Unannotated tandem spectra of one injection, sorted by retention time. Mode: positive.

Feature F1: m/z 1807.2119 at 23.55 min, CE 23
228.966 999
354.658 285
1760.272 260
187.383 250
837.951 225
1745.646 225
277.511 216
411.721 215
405.934 214
477.320 209
293.516 208
203.265 207
300.169 205
152.106 203
674.817 201

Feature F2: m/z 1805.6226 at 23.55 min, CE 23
1124.841 999
241.675 991
175.386 899
341.659 849

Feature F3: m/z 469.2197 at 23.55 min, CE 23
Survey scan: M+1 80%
469.220 999
202.089 287
410.044 191
148.949 173
215.112 172
337.974 153

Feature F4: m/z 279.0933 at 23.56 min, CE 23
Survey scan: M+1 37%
279.093 999
202.090 108
228.969 87
111.000 62
57.085 54
244.745 52
232.055 51

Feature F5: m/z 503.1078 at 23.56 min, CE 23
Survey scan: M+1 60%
299.062 999
415.036 867
88.978 510
191.923 473
281.050 464
257.777 419
487.516 418
149.045 417
359.029 413
133.880 401
491.103 364

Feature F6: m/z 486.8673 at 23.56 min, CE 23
202.089 999
202.066 914
441.861 591
264.183 561
85.061 549
69.959 548
182.841 513
53.016 467

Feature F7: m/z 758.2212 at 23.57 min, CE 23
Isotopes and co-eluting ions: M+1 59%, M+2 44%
299.061 999
503.107 585
429.088 509
355.069 447
415.037 397
281.051 386
359.028 371
221.085 213
239.095 154
341.018 110
202.089 108
149.045 102
295.103 90
758.214 87
225.043 77
202.036 58
80.948 57
226.974 56
90.999 54
91.945 45

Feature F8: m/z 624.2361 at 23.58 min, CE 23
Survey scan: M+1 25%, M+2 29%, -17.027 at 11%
228.971 999
228.956 413
561.939 274
70.934 234
138.008 230
104.910 226
192.025 222
181.874 218
564.701 213
100.085 203

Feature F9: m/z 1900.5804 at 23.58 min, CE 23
202.089 999
599.411 815
1743.575 791
228.972 704
1042.512 704
1699.360 659
1332.800 655
1322.747 617
732.763 608
615.614 607
166.752 589
439.270 571
558.844 570
407.495 566
483.777 555

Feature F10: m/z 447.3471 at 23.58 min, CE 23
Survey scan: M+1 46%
103.091 999
367.087 938
298.369 903
274.055 900
139.921 879
68.976 847

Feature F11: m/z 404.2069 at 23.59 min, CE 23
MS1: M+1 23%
202.089 999
228.970 604
224.886 584
342.697 570
226.035 557
168.038 555
117.090 526
75.906 498

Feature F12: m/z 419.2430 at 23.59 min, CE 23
125.849 999
215.327 995
76.956 937
148.272 926
84.188 870

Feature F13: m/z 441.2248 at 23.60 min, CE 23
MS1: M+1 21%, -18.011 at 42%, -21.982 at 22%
441.224 999
50.964 31
72.893 28
210.197 27
181.894 27

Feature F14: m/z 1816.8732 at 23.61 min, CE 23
202.089 999
270.944 637
1720.632 633
624.420 619
934.359 615
680.823 574
218.836 572
194.441 559
866.624 556
379.685 552
172.917 534

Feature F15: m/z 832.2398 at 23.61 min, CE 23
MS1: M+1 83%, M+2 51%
355.070 999
299.062 331
429.089 268
221.085 125
239.095 123
202.089 121
281.051 116
415.038 108
107.967 83
308.286 81
518.288 78
132.991 77
451.456 77
496.115 75
194.117 74
184.891 71
234.082 69
96.986 64

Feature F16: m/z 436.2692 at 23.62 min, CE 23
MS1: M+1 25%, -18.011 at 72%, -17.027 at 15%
202.089 999
137.934 608
191.772 519
98.010 509
367.195 502
103.097 492
203.071 474
69.012 441
63.035 412

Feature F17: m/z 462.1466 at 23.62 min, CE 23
75.078 999
226.169 860
64.989 859
90.059 857
128.854 855

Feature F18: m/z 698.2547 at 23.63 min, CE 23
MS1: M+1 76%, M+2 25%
202.090 999
228.966 702
545.942 521
317.684 519
216.758 447
207.924 440

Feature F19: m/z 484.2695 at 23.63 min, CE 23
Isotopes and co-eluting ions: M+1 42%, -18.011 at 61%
202.090 999
484.274 712
195.005 608
228.960 542
81.991 534
374.267 522
244.740 520
54.894 516
219.747 514
299.739 509
74.904 468

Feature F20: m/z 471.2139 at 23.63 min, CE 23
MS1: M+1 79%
471.213 999
441.930 144
309.083 137
267.772 136
195.952 133
53.990 132
239.253 130
132.013 126

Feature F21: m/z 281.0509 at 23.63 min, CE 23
281.050 999
114.950 514
73.010 438

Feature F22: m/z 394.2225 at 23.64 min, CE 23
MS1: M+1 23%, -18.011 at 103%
313.962 999
212.057 947
298.279 835
180.063 807
144.953 762

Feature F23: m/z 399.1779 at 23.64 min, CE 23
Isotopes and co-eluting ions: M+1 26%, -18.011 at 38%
399.178 999
130.114 27
263.172 25
57.019 25
163.918 25
112.961 24
99.057 23
156.833 22
152.124 22

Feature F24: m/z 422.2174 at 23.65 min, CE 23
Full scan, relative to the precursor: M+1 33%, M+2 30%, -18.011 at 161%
87.982 999
185.180 851
113.204 827
95.094 818
135.428 815
124.330 797
61.808 796
192.760 783
86.777 782

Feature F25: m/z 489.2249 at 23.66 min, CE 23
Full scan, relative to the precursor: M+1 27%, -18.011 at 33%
489.226 999
450.979 60
89.901 55
432.270 54
313.748 53
105.085 53
149.922 44

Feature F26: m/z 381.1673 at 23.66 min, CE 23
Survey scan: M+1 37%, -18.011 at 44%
381.167 999
202.089 104
261.853 54
327.261 46

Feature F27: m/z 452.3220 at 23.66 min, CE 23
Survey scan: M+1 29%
80.005 999
166.833 963
260.763 957
329.107 954
88.978 952
224.919 913

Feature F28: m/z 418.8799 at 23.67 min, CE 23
228.972 999
133.069 929
218.198 879
61.896 869
198.011 787

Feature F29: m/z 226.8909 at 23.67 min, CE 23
226.891 999
132.894 537
78.928 463

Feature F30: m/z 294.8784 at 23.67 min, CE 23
228.964 999
164.921 314
117.033 228
182.085 219
222.862 216
227.212 209

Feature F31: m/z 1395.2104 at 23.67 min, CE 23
1076.531 999
1311.968 889
599.213 822

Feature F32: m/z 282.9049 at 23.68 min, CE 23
202.078 999
155.019 174
203.082 161
262.940 154
154.126 139

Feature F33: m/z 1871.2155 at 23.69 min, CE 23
202.078 999
278.181 176
234.399 160
179.348 149

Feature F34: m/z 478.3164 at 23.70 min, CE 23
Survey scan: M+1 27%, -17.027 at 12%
202.077 999
117.982 205
427.034 173
66.993 166
323.338 166
170.020 150
237.729 149

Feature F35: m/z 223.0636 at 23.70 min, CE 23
223.063 999
202.078 967
141.006 197

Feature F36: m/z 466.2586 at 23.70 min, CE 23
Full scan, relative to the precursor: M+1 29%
265.052 999
132.039 927
122.946 920
228.023 892
127.136 875
97.853 869

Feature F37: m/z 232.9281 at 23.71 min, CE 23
202.077 999
88.978 267
67.907 150
104.066 144

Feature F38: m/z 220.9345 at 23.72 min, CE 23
202.078 999
90.977 913
203.082 212
50.047 175
120.870 173
98.943 166

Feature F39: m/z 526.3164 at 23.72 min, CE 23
228.961 999
228.974 656
439.886 496
177.795 478
492.839 459
200.016 449
95.005 427

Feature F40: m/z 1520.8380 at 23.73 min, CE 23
228.959 999
228.974 826
1232.405 372
546.015 341
583.292 308
330.303 308

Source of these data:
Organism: Homo sapiens
MS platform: Thermo Orbitrap Exploris 240
Sample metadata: strain: HFF-hTERT fibroblasts; time: 48 hours post infection; treatment: HCMV infection (TB40/E-GFP); material: cultured fibroblast cells; chromatography: Reversed phase; Phenomenex Kinetex C18 (100 x 2.1mm,2.6um)
Title: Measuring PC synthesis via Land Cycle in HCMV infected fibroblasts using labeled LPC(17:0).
